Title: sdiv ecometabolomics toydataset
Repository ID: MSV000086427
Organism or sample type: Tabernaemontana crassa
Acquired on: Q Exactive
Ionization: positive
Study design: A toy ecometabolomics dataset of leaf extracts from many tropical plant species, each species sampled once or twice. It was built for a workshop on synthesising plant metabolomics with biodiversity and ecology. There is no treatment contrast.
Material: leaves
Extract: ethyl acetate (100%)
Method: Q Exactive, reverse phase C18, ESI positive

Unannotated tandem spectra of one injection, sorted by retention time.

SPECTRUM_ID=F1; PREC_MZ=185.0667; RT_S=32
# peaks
(107.0530, 999)
(65.0065, 606)
(78.0142, 184)
(79.0220, 178)
(124.9918, 167)
(153.9595, 102)
(154.9934, 90)
(145.9874, 64)
(62.9909, 64)
(61.0116, 48)
(62.0194, 45)
(170.9623, 38)
(133.9971, 29)
(152.9516, 28)
//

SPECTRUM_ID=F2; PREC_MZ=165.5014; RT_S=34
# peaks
(123.9917, 999)
(79.0220, 897)
(114.9865, 763)
(62.0194, 543)
(144.9880, 369)
(150.9512, 361)
(134.9199, 215)
(152.9305, 83)
(61.0116, 50)
(105.9811, 40)
(90.9483, 27)
(116.9099, 26)
(153.9929, 25)
(153.9385, 23)
//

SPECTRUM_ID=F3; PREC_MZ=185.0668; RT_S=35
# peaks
(107.0530, 999)
(65.0065, 430)
(79.0220, 159)
(78.0143, 129)
(124.9918, 102)
(153.9595, 77)
(154.9934, 63)
(62.9909, 46)
(145.9875, 45)
(62.0194, 33)
(61.0116, 25)
(170.9625, 24)
//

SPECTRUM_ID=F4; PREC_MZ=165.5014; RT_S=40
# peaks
(123.9918, 999)
(79.0220, 824)
(114.9865, 766)
(62.0194, 528)
(150.9512, 317)
(144.9880, 298)
(134.9200, 195)
(152.9306, 78)
(105.9809, 46)
(61.0116, 46)
(116.9096, 32)
(90.9483, 23)
(153.9933, 22)
(72.9379, 21)
//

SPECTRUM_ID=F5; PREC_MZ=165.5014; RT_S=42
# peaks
(123.9917, 999)
(79.0220, 941)
(114.9865, 788)
(62.0194, 595)
(150.9512, 363)
(144.9880, 348)
(134.9199, 224)
(152.9305, 104)
(105.9810, 47)
(61.0116, 46)
(116.9096, 31)
(153.9932, 23)
(72.9379, 23)
(63.9986, 22)
//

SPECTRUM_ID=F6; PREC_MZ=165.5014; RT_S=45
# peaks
(123.9917, 999)
(79.0220, 879)
(114.9865, 729)
(62.0194, 580)
(150.9512, 358)
(144.9879, 304)
(134.9199, 228)
(152.9304, 93)
(61.0116, 52)
(105.9808, 36)
(90.9483, 29)
(116.9095, 29)
(153.9933, 26)
(153.9386, 21)
//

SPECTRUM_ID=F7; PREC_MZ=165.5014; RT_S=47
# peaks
(123.9917, 999)
(79.0220, 839)
(114.9865, 686)
(62.0194, 532)
(150.9512, 335)
(144.9879, 312)
(134.9199, 198)
(152.9305, 89)
(105.9810, 47)
(61.0116, 45)
(116.9094, 28)
(72.9379, 23)
(153.9385, 21)
//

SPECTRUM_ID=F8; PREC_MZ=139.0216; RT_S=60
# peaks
(116.0057, 999)
(107.0005, 285)
(86.0043, 259)
(125.0109, 118)
(79.0221, 102)
(95.0095, 100)
(76.9990, 70)
(118.0020, 36)
(56.9658, 29)
(108.9957, 28)
//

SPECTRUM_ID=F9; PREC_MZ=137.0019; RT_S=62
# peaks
(116.0057, 999)
(86.0043, 295)
(107.0005, 197)
(95.0095, 170)
(125.0108, 146)
(76.9989, 78)
(108.9952, 27)
//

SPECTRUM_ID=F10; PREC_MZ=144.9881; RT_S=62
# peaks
(62.0194, 999)
(123.9917, 857)
(79.0220, 782)
(114.9866, 480)
(134.9200, 460)
(122.0196, 86)
(116.9096, 74)
(61.0115, 61)
(63.9985, 32)
(121.9666, 29)
(100.1124, 28)
(90.9483, 27)
(72.9380, 22)
(100.0759, 21)
//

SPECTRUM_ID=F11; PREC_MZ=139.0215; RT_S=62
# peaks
(116.0056, 999)
(86.0043, 260)
(107.0004, 186)
(125.0108, 142)
(95.0095, 121)
(79.0220, 95)
(76.9989, 56)
(56.9657, 34)
(118.0018, 29)
(108.9960, 23)
//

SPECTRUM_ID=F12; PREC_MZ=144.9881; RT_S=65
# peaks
(62.0194, 999)
(123.9917, 911)
(79.0220, 783)
(134.9199, 485)
(114.9865, 418)
(122.0196, 101)
(116.9095, 90)
(61.0115, 83)
(100.1127, 60)
(100.0762, 59)
(121.9664, 57)
(90.9484, 29)
(70.9585, 28)
(72.9379, 27)
//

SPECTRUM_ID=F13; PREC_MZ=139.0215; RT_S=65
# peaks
(116.0057, 999)
(107.0005, 257)
(86.0043, 244)
(125.0108, 115)
(95.0095, 97)
(79.0220, 71)
(76.9990, 68)
(56.9658, 33)
(108.9956, 26)
(97.9954, 21)
//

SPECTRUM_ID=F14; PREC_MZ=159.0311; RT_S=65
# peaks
(79.0220, 999)
(81.0178, 980)
(116.0057, 118)
(117.0034, 65)
(63.9986, 33)
(65.9944, 28)
//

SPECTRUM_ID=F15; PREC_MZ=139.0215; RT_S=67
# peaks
(116.0056, 999)
(86.0043, 251)
(107.0004, 187)
(125.0108, 139)
(95.0095, 113)
(79.0220, 69)
(76.9990, 62)
(56.9658, 34)
(97.9949, 27)
(108.9955, 27)
//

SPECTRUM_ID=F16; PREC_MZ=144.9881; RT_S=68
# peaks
(62.0194, 999)
(123.9917, 847)
(79.0220, 738)
(114.9865, 551)
(134.9199, 485)
(122.0197, 144)
(61.0117, 78)
(116.9095, 67)
(121.9661, 65)
(72.9378, 53)
(100.1125, 50)
(90.9483, 50)
(63.9985, 50)
(105.9812, 46)
//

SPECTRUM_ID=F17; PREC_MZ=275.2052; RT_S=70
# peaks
(214.9740, 999)
(118.9478, 910)
(136.9581, 701)
(196.9500, 446)
(195.9491, 316)
(154.9684, 306)
(118.9251, 223)
(196.9631, 207)
(232.9825, 201)
(154.0946, 200)
(152.9604, 193)
(151.9594, 182)
(213.9598, 179)
(105.9177, 166)
//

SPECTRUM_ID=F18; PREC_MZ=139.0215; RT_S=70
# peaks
(116.0057, 999)
(86.0043, 246)
(107.0005, 201)
(125.0109, 135)
(95.0095, 110)
(76.9990, 58)
(79.0220, 58)
(56.9658, 33)
(108.9957, 21)
(120.0019, 20)
//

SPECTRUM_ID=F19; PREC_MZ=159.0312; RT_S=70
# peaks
(79.0220, 999)
(81.0178, 974)
(116.0057, 165)
(117.0034, 70)
(63.9986, 35)
(65.9945, 25)
(125.0112, 21)
//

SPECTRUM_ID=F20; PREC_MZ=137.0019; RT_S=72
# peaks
(116.0057, 999)
(86.0044, 262)
(125.0109, 204)
(107.0005, 200)
(95.0096, 129)
(76.9991, 57)
(108.9952, 33)
(97.9950, 32)
//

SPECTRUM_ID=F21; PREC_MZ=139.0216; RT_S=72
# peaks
(116.0057, 999)
(86.0043, 247)
(107.0004, 201)
(125.0108, 138)
(95.0095, 114)
(76.9989, 60)
(79.0220, 57)
(56.9658, 35)
(97.9949, 25)
(108.9952, 22)
//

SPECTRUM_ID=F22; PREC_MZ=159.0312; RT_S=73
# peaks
(79.0221, 999)
(81.0178, 950)
(116.0057, 237)
(117.0034, 78)
(107.0005, 47)
(125.0109, 39)
(63.9987, 33)
(65.9945, 27)
(86.0042, 22)
(118.0022, 22)
//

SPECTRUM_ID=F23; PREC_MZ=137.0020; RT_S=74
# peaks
(116.0057, 999)
(86.0043, 231)
(107.0005, 215)
(125.0109, 150)
(95.0096, 104)
(76.9989, 60)
(108.9951, 33)
(97.9948, 33)
//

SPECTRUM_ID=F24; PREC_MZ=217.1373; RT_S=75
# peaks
(157.0112, 999)
(61.0116, 178)
(108.0812, 66)
(172.0796, 35)
(139.0003, 34)
(199.0043, 33)
//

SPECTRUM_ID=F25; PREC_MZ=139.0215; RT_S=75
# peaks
(116.0057, 999)
(86.0043, 246)
(107.0004, 195)
(95.0095, 128)
(125.0108, 123)
(76.9989, 56)
(79.0220, 52)
(56.9658, 34)
(97.9951, 20)
//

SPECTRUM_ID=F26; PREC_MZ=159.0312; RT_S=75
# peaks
(79.0220, 999)
(81.0178, 960)
(116.0057, 278)
(117.0034, 84)
(107.0005, 45)
(125.0108, 32)
(118.0021, 31)
(65.9945, 27)
(63.9987, 26)
(86.0044, 25)
//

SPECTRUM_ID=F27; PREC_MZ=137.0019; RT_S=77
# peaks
(116.0057, 999)
(86.0043, 258)
(107.0004, 197)
(125.0109, 185)
(95.0096, 112)
(76.9991, 64)
(120.0019, 26)
//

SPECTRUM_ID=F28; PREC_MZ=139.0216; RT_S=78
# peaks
(116.0057, 999)
(86.0043, 248)
(107.0005, 185)
(95.0095, 127)
(125.0109, 122)
(76.9990, 65)
(79.0220, 54)
(56.9657, 41)
(97.9949, 22)
(108.9954, 22)
//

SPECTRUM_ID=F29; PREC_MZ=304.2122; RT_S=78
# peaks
(113.0602, 999)
(62.0194, 546)
(225.9393, 494)
(223.9442, 461)
(64.0152, 407)
(304.2111, 355)
(259.1535, 319)
(223.1333, 144)
(205.1227, 141)
(241.1434, 119)
(71.9301, 62)
(181.9497, 57)
(161.9431, 52)
(179.9538, 50)
//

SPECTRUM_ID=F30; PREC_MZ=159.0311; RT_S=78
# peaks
(81.0178, 999)
(79.0220, 983)
(116.0057, 266)
(117.0034, 79)
(107.0004, 49)
(125.0109, 35)
(63.9987, 29)
(65.9945, 26)
(86.0042, 21)
(118.0020, 20)
//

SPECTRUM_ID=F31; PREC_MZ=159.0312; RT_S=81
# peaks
(79.0220, 999)
(81.0178, 937)
(116.0057, 300)
(117.0034, 104)
(107.0005, 58)
(125.0109, 40)
(63.9987, 27)
(128.9510, 26)
(65.9944, 26)
(86.0042, 25)
(118.0020, 23)
//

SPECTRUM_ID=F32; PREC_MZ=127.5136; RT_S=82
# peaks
(116.0057, 999)
(86.0043, 577)
(95.0095, 275)
(107.0004, 241)
(76.9991, 135)
(125.0109, 115)
(62.0194, 63)
(79.0220, 62)
(108.9955, 52)
(56.9657, 47)
(120.0018, 37)
(107.9901, 31)
//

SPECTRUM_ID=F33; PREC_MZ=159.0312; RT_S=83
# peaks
(79.0220, 999)
(81.0178, 987)
(116.0057, 402)
(117.0034, 91)
(107.0005, 64)
(125.0109, 54)
(86.0043, 34)
(118.0019, 31)
(65.9945, 29)
(63.9987, 28)
(107.9981, 22)
//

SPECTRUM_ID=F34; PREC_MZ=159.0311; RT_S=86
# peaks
(79.0220, 999)
(81.0178, 949)
(116.0057, 443)
(117.0035, 93)
(107.0004, 88)
(125.0109, 55)
(86.0043, 36)
(63.9988, 31)
(65.9946, 23)
(118.0020, 22)
//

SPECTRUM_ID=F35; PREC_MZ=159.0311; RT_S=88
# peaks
(79.0220, 999)
(81.0178, 960)
(116.0057, 419)
(117.0035, 93)
(107.0003, 77)
(125.0109, 68)
(86.0043, 39)
(63.9987, 33)
(65.9945, 30)
(118.0020, 28)
(128.9511, 24)
(95.0095, 21)
(55.9353, 21)
//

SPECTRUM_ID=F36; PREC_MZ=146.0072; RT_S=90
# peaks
(116.0057, 999)
(107.0005, 203)
(125.0109, 160)
(86.0043, 157)
(95.0095, 86)
(79.0221, 57)
(122.9941, 51)
(62.0194, 41)
(76.9989, 32)
(113.9891, 24)
//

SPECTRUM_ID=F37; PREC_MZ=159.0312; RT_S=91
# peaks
(79.0220, 999)
(81.0178, 974)
(116.0057, 490)
(107.0004, 94)
(117.0033, 89)
(125.0108, 64)
(86.0043, 37)
(118.0020, 35)
(63.9987, 30)
(65.9944, 28)
(55.9354, 25)
(107.9983, 24)
//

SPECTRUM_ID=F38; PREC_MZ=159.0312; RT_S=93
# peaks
(79.0220, 999)
(81.0178, 967)
(116.0057, 550)
(107.0004, 112)
(117.0034, 100)
(125.0109, 79)
(86.0043, 46)
(128.9510, 35)
(63.9987, 32)
(95.0096, 32)
(118.0021, 31)
(55.9354, 29)
(65.9945, 25)
(146.9617, 21)
//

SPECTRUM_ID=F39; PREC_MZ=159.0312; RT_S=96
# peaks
(79.0221, 999)
(81.0178, 918)
(116.0057, 609)
(107.0005, 110)
(117.0034, 95)
(125.0109, 76)
(86.0043, 50)
(128.9511, 38)
(63.9987, 31)
(65.9945, 30)
(55.9354, 29)
(118.0022, 29)
//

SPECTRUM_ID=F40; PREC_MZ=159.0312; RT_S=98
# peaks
(79.0220, 999)
(81.0178, 926)
(116.0057, 719)
(107.0004, 168)
(117.0034, 99)
(125.0108, 79)
(86.0042, 71)
(128.9510, 53)
(55.9354, 46)
(63.9987, 33)
(65.9945, 29)
(146.9614, 27)
(118.0020, 25)
(76.9990, 25)
//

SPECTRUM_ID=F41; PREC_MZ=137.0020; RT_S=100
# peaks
(116.0057, 999)
(86.0043, 283)
(107.0004, 255)
(125.0109, 125)
(95.0096, 86)
(76.9990, 70)
(120.0018, 36)
//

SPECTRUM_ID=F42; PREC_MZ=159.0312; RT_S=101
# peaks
(79.0220, 999)
(81.0178, 944)
(116.0057, 746)
(107.0004, 152)
(117.0034, 89)
(125.0108, 82)
(55.9354, 80)
(128.9510, 68)
(86.0043, 50)
(146.9614, 45)
(135.9455, 39)
(63.9987, 30)
(95.0095, 28)
(118.0019, 26)
//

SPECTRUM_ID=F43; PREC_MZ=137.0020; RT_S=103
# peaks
(116.0054, 999)
(86.0041, 269)
(107.0002, 243)
(95.0092, 146)
(125.0105, 112)
(76.9988, 71)
(81.0703, 31)
//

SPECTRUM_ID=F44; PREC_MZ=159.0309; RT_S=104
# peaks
(79.0219, 999)
(81.0176, 959)
(116.0054, 840)
(107.0002, 170)
(125.0106, 97)
(117.0030, 91)
(128.9507, 72)
(55.9352, 68)
(86.0041, 63)
(146.9613, 51)
(118.0017, 31)
(135.9451, 31)
(63.9986, 30)
(153.9558, 29)
//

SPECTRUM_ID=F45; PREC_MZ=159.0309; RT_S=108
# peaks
(79.0219, 999)
(81.0176, 969)
(116.0054, 860)
(107.0002, 214)
(117.0030, 105)
(125.0106, 97)
(55.9353, 69)
(128.9508, 59)
(86.0041, 53)
(146.9611, 38)
(118.0017, 36)
(135.9451, 32)
(63.9986, 30)
(95.0093, 29)
//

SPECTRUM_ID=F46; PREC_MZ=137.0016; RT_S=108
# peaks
(116.0054, 999)
(86.0041, 303)
(107.0003, 241)
(95.0093, 125)
(125.0105, 114)
(76.9989, 77)
(120.0011, 22)
//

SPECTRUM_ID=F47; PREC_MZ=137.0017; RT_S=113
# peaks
(116.0055, 999)
(86.0042, 300)
(107.0002, 272)
(95.0094, 137)
(125.0108, 122)
(76.9990, 89)
(108.9952, 44)
(120.0019, 36)
//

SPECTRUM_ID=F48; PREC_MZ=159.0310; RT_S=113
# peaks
(79.0219, 999)
(81.0177, 964)
(116.0055, 826)
(107.0003, 199)
(125.0107, 100)
(117.0031, 86)
(86.0042, 68)
(128.9509, 30)
(95.0094, 30)
(118.0017, 28)
(65.9944, 27)
(55.9353, 25)
(63.9986, 25)
(107.9981, 21)
//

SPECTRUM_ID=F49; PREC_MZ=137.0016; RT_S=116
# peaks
(116.0054, 999)
(107.0002, 304)
(86.0041, 270)
(95.0093, 171)
(125.0107, 141)
(76.9987, 76)
(108.9948, 22)
(97.9948, 22)
//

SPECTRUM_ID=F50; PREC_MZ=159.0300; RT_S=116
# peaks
(79.0214, 999)
(81.0172, 942)
(116.0048, 734)
(106.9996, 155)
(117.0024, 97)
(125.0099, 91)
(86.0036, 51)
(128.9500, 46)
(55.9349, 42)
(146.9605, 30)
(118.0011, 29)
(63.9981, 28)
(95.0091, 24)
(65.9940, 23)
//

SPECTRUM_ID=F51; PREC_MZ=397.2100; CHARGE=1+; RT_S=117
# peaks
(144.0799, 999)
(397.2096, 979)
(254.1370, 160)
(194.1164, 85)
(134.0954, 58)
(266.1383, 44)
//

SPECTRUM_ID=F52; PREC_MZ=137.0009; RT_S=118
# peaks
(116.0048, 999)
(86.0037, 238)
(106.9996, 204)
(125.0099, 115)
(95.0088, 77)
(76.9984, 72)
(95.0853, 21)
(56.9653, 21)
//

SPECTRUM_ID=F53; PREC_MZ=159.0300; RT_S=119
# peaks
(79.0214, 999)
(81.0172, 982)
(116.0048, 731)
(106.9997, 165)
(117.0024, 82)
(125.0099, 72)
(86.0036, 72)
(128.9500, 45)
(55.9349, 44)
(65.9940, 28)
(63.9983, 27)
(146.9603, 26)
(118.0011, 25)
(95.0088, 24)
//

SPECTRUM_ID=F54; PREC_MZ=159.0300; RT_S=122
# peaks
(79.0214, 999)
(81.0172, 989)
(116.0047, 961)
(106.9996, 215)
(125.0099, 113)
(117.0024, 85)
(86.0036, 75)
(128.9501, 51)
(55.9349, 40)
(146.9604, 34)
(63.9982, 33)
(95.0088, 30)
(65.9940, 28)
(153.9548, 28)
//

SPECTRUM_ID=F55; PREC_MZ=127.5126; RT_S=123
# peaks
(116.0052, 999)
(86.0039, 518)
(95.0091, 311)
(62.0192, 167)
(125.0103, 166)
(106.9999, 152)
(76.9985, 116)
(104.9994, 99)
(79.0216, 87)
(82.0656, 56)
(108.9950, 47)
(120.0017, 45)
(107.9893, 29)
(56.9654, 26)
//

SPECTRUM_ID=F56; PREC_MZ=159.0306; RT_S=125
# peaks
(116.0051, 999)
(79.0217, 852)
(81.0175, 840)
(107.0000, 253)
(125.0103, 118)
(86.0039, 73)
(117.0026, 68)
(128.9504, 63)
(55.9351, 62)
(146.9608, 44)
(153.9554, 35)
(95.0091, 30)
(63.9984, 28)
(135.9448, 28)
//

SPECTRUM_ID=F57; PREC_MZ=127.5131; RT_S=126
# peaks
(116.0052, 999)
(86.0040, 487)
(95.0091, 253)
(62.0192, 176)
(125.0103, 163)
(106.9999, 142)
(76.9987, 137)
(104.9993, 103)
(79.0216, 88)
(82.0655, 72)
(120.0014, 69)
(56.9654, 41)
(117.9997, 37)
(108.9945, 33)
//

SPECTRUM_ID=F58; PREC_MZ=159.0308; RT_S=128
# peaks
(116.0053, 999)
(79.0218, 746)
(81.0176, 721)
(107.0001, 220)
(125.0105, 108)
(55.9352, 89)
(128.9507, 88)
(86.0041, 88)
(146.9611, 75)
(117.0029, 58)
(153.9556, 51)
(135.9451, 51)
(95.0092, 36)
(76.9985, 33)
//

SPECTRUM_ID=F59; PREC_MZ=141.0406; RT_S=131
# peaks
(86.0039, 999)
(95.0091, 374)
(76.9987, 214)
(79.0217, 58)
(56.9655, 51)
(109.0195, 42)
(98.0135, 30)
//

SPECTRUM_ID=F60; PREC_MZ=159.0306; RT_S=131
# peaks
(116.0051, 999)
(79.0217, 674)
(81.0175, 639)
(107.0000, 217)
(125.0103, 101)
(55.9351, 93)
(128.9504, 78)
(86.0039, 65)
(146.9609, 57)
(135.9449, 41)
(117.0027, 39)
(153.9554, 35)
(95.0091, 31)
(72.9377, 26)
//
